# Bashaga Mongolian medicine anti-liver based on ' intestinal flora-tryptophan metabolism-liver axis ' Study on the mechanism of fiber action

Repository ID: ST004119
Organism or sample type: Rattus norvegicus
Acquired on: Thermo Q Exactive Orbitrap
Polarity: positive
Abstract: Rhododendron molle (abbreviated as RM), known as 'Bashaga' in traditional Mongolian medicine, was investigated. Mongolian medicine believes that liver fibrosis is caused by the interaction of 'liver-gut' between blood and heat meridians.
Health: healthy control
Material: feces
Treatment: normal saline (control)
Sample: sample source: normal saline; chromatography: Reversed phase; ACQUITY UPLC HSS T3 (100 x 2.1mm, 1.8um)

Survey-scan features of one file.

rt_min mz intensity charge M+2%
0.11 176.9596 1.2e6 - -
0.32 146.9616 1.1e6 - -
0.54 107.9510 8.4e5 - -
0.76 131.9301 8.2e5 - -
0.76 178.9910 5.1e5 - -
0.76 138.9804 1.2e5 - -
0.76 113.9689 1.1e5 - -
0.79 155.9749 1.1e6 - -
0.79 159.9624 1.9e5 - -
0.83 141.9531 2.4e5 - -
0.97 112.1125 1.3e6 - -
0.97 145.0096 7.4e5 - -
0.97 121.9938 3.3e5 - -
0.97 266.9112 2.6e5 - -
1.01 248.9007 1.4e6 - -
1.01 129.0151 1.2e6 - -
1.01 244.9471 9.3e5 - -
1.01 441.9201 8.3e5 - -
1.01 249.9258 7.6e5 - -
1.01 272.9031 6.2e5 - -
1.01 230.9278 6.2e5 - -
1.01 230.8902 6.0e5 - -
1.01 129.9793 4.9e5 - -
1.01 319.9096 4.2e5 - -
1.01 296.9658 3.9e5 - -
1.01 274.9673 3.8e5 - -
1.01 174.9761 1.7e5 - -
1.04 302.9363 1.9e6 1 29
1.04 330.9312 1.9e6 - -
1.04 263.0100 1.8e6 - -
1.04 124.0415 1.8e6 - -
1.04 240.9532 1.8e6 - -
1.04 245.9949 1.7e6 - -
1.04 284.9256 1.7e6 - -
1.04 258.9901 1.7e6 - -
1.04 269.9489 1.7e6 - -
1.04 270.9455 1.6e6 - -
1.04 232.9284 1.5e6 - -
1.04 374.9417 1.5e6 - -
1.04 258.9638 1.4e6 - -
1.04 468.9139 1.4e6 - -
1.04 398.9060 1.3e6 - -
1.04 348.9418 1.3e6 - -
1.04 174.0251 1.3e6 - -
1.04 167.0130 1.3e6 - -
1.04 149.0296 1.2e6 - -
1.04 470.9122 1.2e6 - -
1.04 469.9155 1.1e6 - -
1.04 382.9283 1.1e6 - -
1.04 373.9448 1.1e6 - -
1.04 191.9896 1.1e6 - -
1.04 318.9087 1.1e6 - -
1.04 214.0047 1.0e6 - -
1.04 582.8945 1.0e6 - -
1.04 120.9812 1.0e6 - -
1.04 440.9189 9.9e5 - -
1.04 214.9179 9.8e5 - -
1.04 162.9940 9.6e5 - -
1.04 192.9867 9.1e5 - -
1.04 584.8934 9.1e5 - -
1.04 442.9176 9.0e5 - -
1.04 260.0102 8.9e5 - -
1.04 149.9530 8.8e5 - -
1.04 332.9642 8.7e5 - -
1.04 242.9508 8.5e5 - -
1.04 204.9684 8.4e5 - -
1.04 418.9144 8.2e5 - -
1.04 384.9261 7.9e5 - -
1.04 259.9647 7.8e5 - -
1.04 309.9746 7.7e5 - -
1.04 171.0435 6.9e5 - -
1.04 246.9788 6.9e5 - -
1.04 160.0457 6.8e5 - -
1.04 214.9125 6.7e5 - -
1.04 220.9437 6.5e5 - -
1.04 314.9536 6.3e5 - -
1.04 312.9203 6.1e5 - -
1.04 204.9283 6.1e5 - -
1.04 108.9618 6.1e5 - -
1.04 281.9440 6.0e5 - -
1.04 512.8870 5.9e5 - -
1.04 260.9613 5.9e5 - -
1.04 162.0076 5.8e5 - -
1.04 317.9010 5.8e5 - -
1.04 156.0507 5.3e5 - -
1.04 346.9090 5.3e5 - -
1.04 258.9281 4.4e5 - -
1.04 334.9619 3.1e5 - -
1.04 265.9305 2.6e5 - -
1.04 290.9142 2.5e5 - -
1.04 145.0348 2.2e5 - -
1.04 271.9166 2.0e5 - -
1.04 271.9542 1.8e5 - -
1.08 235.9740 1.9e6 - -
1.08 221.9310 1.4e6 - -
1.08 110.0057 8.7e5 - -
1.08 385.8758 7.3e5 - -
1.08 126.1029 6.7e5 - -
1.08 215.1506 6.6e5 - -
1.08 300.8978 5.9e5 - -
1.08 251.9514 4.9e5 - -
1.08 159.1494 4.7e5 - -
1.08 432.8893 4.2e5 - -
1.08 124.0871 4.0e5 - -
1.08 272.9423 3.7e5 - -
1.08 204.1345 2.2e5 - -
1.08 227.9446 2.1e5 - -
1.11 317.1154 9.4e5 - -
1.11 131.1294 9.3e5 - -
1.11 168.0771 7.1e5 - -
1.11 324.2132 4.4e5 - -
1.11 161.1287 3.4e5 - -
1.11 283.1403 3.1e5 - -
1.11 301.1413 2.5e5 - -
1.11 228.6140 2.4e5 - -
1.11 136.0217 1.7e5 - -
1.14 239.1505 1.4e6 - -
1.14 139.9149 1.4e6 - -
1.14 110.0718 5.3e5 - -
1.14 218.1502 3.3e5 - -
1.14 114.9675 1.3e5 - -
1.18 182.0928 1.7e6 - -
1.18 167.1183 2.6e5 - -
1.22 259.0695 3.9e5 - -
1.22 176.9722 2.0e5 - -
1.22 137.9644 1.4e5 - -
1.25 134.0451 1.8e6 - -
1.25 262.0496 1.6e6 - -
1.25 106.0505 1.5e6 - -
1.25 392.1667 1.5e6 - -
1.25 134.1179 5.4e5 - -
1.25 194.1391 5.2e5 - -
1.25 272.1972 4.6e5 - -
1.25 318.1299 3.5e5 - -
1.29 273.1448 1.9e6 - -
1.29 224.1132 1.8e6 - -
1.29 192.1234 1.8e6 - -
1.29 272.9637 1.6e6 - -
1.29 304.1507 1.4e6 - -
1.29 291.1554 1.4e6 - -
1.29 131.9301 1.3e6 - -
1.29 192.0557 1.3e6 - -
1.29 205.1551 1.3e6 - -
1.29 149.9406 1.3e6 - -
1.29 216.0635 1.2e6 - -
1.29 134.0604 1.2e6 - -
1.29 214.1189 1.1e6 - -
1.29 143.0193 9.9e5 - -
1.29 272.1244 9.6e5 - -
1.29 247.1656 8.8e5 - -
1.29 246.1566 7.4e5 - -
1.29 255.1454 6.5e5 - -
1.29 276.1674 5.8e5 - -
1.29 210.0435 5.6e5 - -
1.29 275.1242 5.3e5 - -
1.29 286.1764 5.2e5 - -
1.29 349.1611 4.9e5 - -
1.29 240.0981 4.7e5 - -
1.29 285.1560 4.6e5 - -
1.29 131.0819 4.6e5 - -
1.29 167.0740 4.4e5 - -
1.29 230.1867 4.4e5 - -
1.29 244.1295 4.4e5 - -
1.29 158.0928 4.2e5 - -
1.29 337.1718 4.2e5 - -
1.29 136.0972 4.2e5 - -
1.29 199.1080 4.1e5 - -
1.29 280.1299 4.1e5 - -
1.29 269.1247 3.8e5 - -
1.29 276.1559 3.3e5 - -
1.29 166.1077 3.2e5 - -
1.29 212.1033 3.2e5 - -
1.29 263.0877 3.2e5 - -
1.29 336.1401 2.8e5 - -
1.29 198.1241 2.7e5 - -
1.29 274.1401 2.7e5 - -
1.32 208.1183 2.1e6 - -
1.32 330.1186 1.9e6 - -
1.32 218.1027 1.8e6 - -
1.32 305.1248 1.8e6 - -
1.32 199.0254 1.7e6 - -
1.32 275.1604 1.6e6 - -
1.32 302.1715 1.6e6 - -
1.32 198.0863 1.5e6 - -
1.32 282.0874 1.5e6 - -
1.32 415.0538 1.5e6 - -
1.32 382.0436 1.4e6 - -
1.32 233.9825 1.2e6 - -
1.32 333.1661 1.2e6 - -
1.32 194.1027 1.2e6 - -
1.32 303.1555 1.2e6 - -
1.32 355.0325 1.1e6 - -
1.32 316.1032 1.0e6 - -
1.32 236.1133 1.0e6 - -
1.32 260.1972 1.0e6 - -
1.32 234.0976 1.0e6 - -
1.32 253.0009 9.9e5 - -
1.32 298.0970 9.9e5 - -
1.32 261.1449 9.6e5 - -
1.32 196.1085 8.9e5 - -
1.32 308.1343 8.2e5 - -
1.32 302.1350 8.0e5 - -
1.32 183.0505 7.9e5 - -
1.32 448.1931 7.8e5 - -
1.32 215.9720 7.5e5 - -
1.32 245.0772 7.4e5 - -
1.32 262.1401 7.4e5 - -
1.32 279.0005 7.3e5 - -
1.32 326.1450 6.5e5 - -
1.32 230.0776 6.4e5 - -
1.32 190.0979 6.3e5 - -
1.32 216.9797 6.3e5 - -
1.32 286.1401 6.2e5 - -
1.32 220.9746 6.2e5 - -
1.32 226.1188 6.0e5 - -
1.32 229.1551 5.9e5 - -
1.32 217.1551 5.7e5 - -
1.32 230.1026 5.6e5 - -
1.32 296.1345 5.4e5 - -
1.32 233.1499 5.4e5 - -
1.32 252.1084 5.4e5 - -
1.32 234.1088 5.4e5 - -
1.32 229.1186 5.3e5 - -
1.32 210.0975 5.3e5 - -
1.32 259.1293 4.7e5 - -
1.32 263.1605 4.6e5 - -
1.32 344.1456 4.5e5 - -
1.32 256.1295 4.5e5 - -
1.32 239.1142 4.3e5 - -
1.32 315.1554 4.3e5 - -
1.32 167.9747 3.9e5 - -
1.32 207.0980 3.8e5 - -
1.32 257.1247 3.8e5 - -
1.32 262.9853 3.7e5 - -
1.32 359.1563 3.6e5 - -
1.32 383.1245 3.5e5 - -
1.32 276.0168 3.5e5 - -
1.32 228.0982 3.5e5 - -
1.32 172.9739 3.4e5 - -
1.32 229.9882 3.4e5 - -
1.32 290.0093 3.3e5 - -
1.32 131.0342 3.2e5 - -
1.32 111.0446 3.0e5 - -
1.32 293.1348 2.8e5 - -
1.32 129.0550 2.8e5 - -
1.32 185.9614 2.6e5 - -
1.32 333.1772 2.6e5 - -
1.32 284.9919 2.5e5 - -
1.32 285.1197 2.4e5 - -
1.32 245.1500 2.4e5 - -
1.35 220.0819 1.7e6 - -
1.35 421.0200 1.5e6 - -
1.35 104.0712 1.4e6 - -
1.35 132.9586 1.3e6 - -
1.35 166.0536 1.2e6 - -
1.35 260.0534 1.1e6 - -
1.35 325.0220 1.1e6 - -
1.35 185.0392 9.9e5 - -
1.35 206.1390 9.7e5 - -
1.35 307.1504 9.2e5 - -
1.35 238.1288 7.6e5 - -
1.35 144.9586 7.2e5 - -
1.35 314.1349 6.4e5 - -
1.35 114.0555 6.0e5 - -
1.35 259.1654 5.1e5 - -
1.35 282.1189 4.0e5 - -
1.35 332.1453 3.6e5 - -
1.35 189.0873 3.5e5 - -
1.35 312.1293 3.4e5 - -
1.35 238.1553 2.3e5 - -
1.39 186.9692 1.9e6 - -
1.39 202.1918 1.8e6 - -
1.39 193.0254 1.8e6 - -
1.39 263.9931 1.6e6 - -
1.39 173.0424 1.5e6 - -
1.39 490.1773 1.3e6 - -
1.39 144.0481 1.3e6 - -
1.39 244.1659 1.2e6 - -
1.39 222.9903 9.3e5 - -
1.39 358.1614 9.0e5 - -
1.39 158.0815 8.3e5 - -
1.39 184.0201 7.8e5 - -
1.39 177.0873 7.0e5 - -
1.39 133.0499 7.0e5 - -
1.39 213.1237 6.9e5 - -
1.39 402.1623 6.8e5 - -
1.39 219.0353 6.0e5 - -
1.39 243.1455 4.9e5 - -
1.39 291.1380 4.6e5 - -
1.39 168.0870 4.4e5 - -
1.39 258.0978 4.1e5 - -
1.39 191.1029 3.9e5 - -
1.39 150.0764 3.4e5 - -
1.39 308.0981 3.3e5 - -
1.42 266.0657 2.0e6 - -
1.42 310.1136 1.7e6 - -
1.42 162.0764 1.6e6 - -
1.42 277.0010 1.6e6 - -
1.42 266.1239 1.6e6 - -
1.42 433.0201 1.6e6 - -
1.42 265.0465 1.4e6 - -
1.42 280.0518 1.4e6 2 -
1.42 235.0928 1.2e6 - -
1.42 354.1087 1.2e6 - -
1.42 250.1289 1.1e6 - -
1.42 206.9954 1.1e6 - -
1.42 221.1135 1.1e6 - -
1.42 203.1030 1.0e6 - -
1.42 281.0708 9.8e5 - -
1.42 216.1235 9.7e5 - -
1.42 198.9692 9.0e5 - -
1.42 220.1183 8.7e5 - -
1.42 115.0395 8.5e5 - -
1.42 204.9797 8.4e5 - -
1.42 164.9848 8.2e5 - -
1.42 273.0820 7.4e5 - -
1.42 192.0870 7.3e5 - -
1.42 307.0115 7.1e5 - -
1.42 275.9933 7.0e5 - -
1.42 248.1133 6.9e5 - -
1.42 262.1038 6.9e5 - -
1.42 432.1718 6.2e5 - -
1.42 367.0328 5.8e5 - -
1.42 154.9669 5.1e5 - -
1.42 258.0769 5.1e5 - -
1.42 324.1294 4.7e5 - -
1.42 232.9747 4.5e5 - -
1.42 248.1243 4.4e5 - -
1.42 201.1602 4.3e5 - -
1.42 325.1607 4.2e5 - -
1.46 274.0924 2.1e6 - -
1.46 342.1400 1.7e6 - -
1.46 337.0220 1.7e6 - -
1.46 396.0354 1.7e6 - -
1.46 397.0433 1.7e6 - -
1.46 205.0823 1.2e6 - -
1.46 292.1030 1.1e6 - -
1.46 234.1340 1.1e6 - -
1.46 126.0554 1.1e6 - -
1.46 707.2220 1.0e6 - -
1.46 456.0565 9.5e5 - -
1.46 113.0004 8.8e5 - -
1.46 547.0964 7.4e5 - -
1.46 109.0290 7.3e5 - -
1.46 289.0922 7.3e5 - -
1.46 226.0825 6.7e5 - -
1.46 411.0988 6.3e5 - -
1.46 457.0639 6.2e5 - -
1.46 374.1562 5.4e5 - -
1.46 355.0784 5.3e5 - -
1.46 300.1558 4.6e5 - -
1.46 258.0064 4.1e5 - -
1.46 379.0328 3.6e5 - -
1.46 383.0276 3.6e5 - -
1.46 438.0461 3.1e5 - -
1.46 125.0713 2.3e5 - -
1.49 277.1398 1.1e6 - -
1.49 366.1401 7.8e5 - -
1.49 295.1030 6.8e5 - -
1.49 172.0720 5.2e5 - -
1.49 274.1037 4.8e5 - -
1.49 187.0717 4.7e5 - -
1.49 187.0369 4.6e5 - -
1.49 218.1139 4.2e5 - -
1.49 278.1238 4.0e5 - -
1.49 217.0823 3.9e5 - -
1.49 264.1082 3.7e5 - -
1.49 111.0558 3.4e5 - -
1.49 273.1561 3.1e5 - -
1.49 299.1353 2.7e5 - -
1.49 323.1451 2.6e5 - -
1.53 114.0667 2.0e6 - -
1.53 280.1394 2.0e6 - -
1.53 144.1022 1.9e6 - -
1.53 255.1342 1.8e6 - -
1.53 227.1142 1.7e6 - -
1.53 157.0610 1.7e6 - -
1.53 522.2037 1.6e6 - -
1.53 208.1547 1.5e6 - -
1.53 229.1299 1.4e6 - -
1.53 239.0811 1.3e6 - -
1.53 188.0921 1.2e6 - -
1.53 245.1135 1.2e6 - -
1.53 143.0819 1.2e6 - -
1.53 301.1509 1.2e6 - -
1.53 322.1498 1.2e6 - -
1.53 532.1366 1.2e6 - -
1.53 487.1664 1.2e6 - -
1.53 389.1925 1.2e6 - -
1.53 233.1135 1.1e6 - -
1.53 259.1404 1.0e6 - -
1.53 387.1765 1.0e6 1 -
1.53 232.1183 9.9e5 - -
1.53 170.0815 9.7e5 - -
1.53 184.0608 9.2e5 - -
1.53 330.1398 9.1e5 - -
1.53 171.0767 8.8e5 - -
1.53 272.1720 8.8e5 - -
1.53 187.1079 8.7e5 - -
1.53 173.0924 8.7e5 - -
